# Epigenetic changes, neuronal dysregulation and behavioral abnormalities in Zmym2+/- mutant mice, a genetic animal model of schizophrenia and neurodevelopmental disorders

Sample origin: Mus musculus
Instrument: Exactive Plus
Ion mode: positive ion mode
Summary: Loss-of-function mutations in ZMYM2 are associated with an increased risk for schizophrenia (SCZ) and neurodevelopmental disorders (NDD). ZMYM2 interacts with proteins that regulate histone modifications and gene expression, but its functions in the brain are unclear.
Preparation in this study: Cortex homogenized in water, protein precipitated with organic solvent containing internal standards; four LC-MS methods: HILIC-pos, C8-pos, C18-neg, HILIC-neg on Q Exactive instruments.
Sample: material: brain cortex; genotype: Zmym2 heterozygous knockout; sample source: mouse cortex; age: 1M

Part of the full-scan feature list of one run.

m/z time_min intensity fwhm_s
770.612 8.75 2.0e5 3
794.056 8.75 5.0e5 2
770.060 8.75 3.6e5 1
771.066 8.76 2.8e5 2
783.066 8.76 7.3e5 2
791.048 8.76 4.4e5 1
825.544 8.76 4.0e5 2
812.598 8.76 4.0e5 3
242.539 8.77 4.0e5 4
241.586 8.78 3.3e5 4
242.533 8.79 6.8e5 5
674.511 8.79 5.6e5 6
692.525 8.82 3.6e5 4
728.602 8.82 3.5e5 2
911.554 8.83 3.2e5 3
744.081 8.84 5.9e5 1
792.550 8.84 4.5e5 7
385.280 8.84 4.4e5 2
538.538 8.84 3.4e5 3
737.544 8.84 3.1e5 1
338.342 8.85 4.7e5 5
910.549 8.85 6.5e5 4
245.378 8.85 2.3e5 3
392.287 8.86 3.0e5 3
558.509 8.86 2.9e5 2
369.351 8.86 2.1e5 2
313.274 8.86 4.6e5 6
654.331 8.86 2.2e5 2
420.319 8.87 4.5e5 7
706.572 8.87 4.9e5 2
331.284 8.88 2.7e5 6
371.316 8.88 2.2e5 2
730.618 8.88 4.1e5 1
773.526 8.89 4.9e5 3
760.452 8.89 6.0e5 2
749.566 8.89 3.8e5 3
759.072 8.91 5.0e5 3
745.592 8.91 4.7e5 3
834.529 8.91 3.4e5 2
624.627 8.92 6.9e5 3
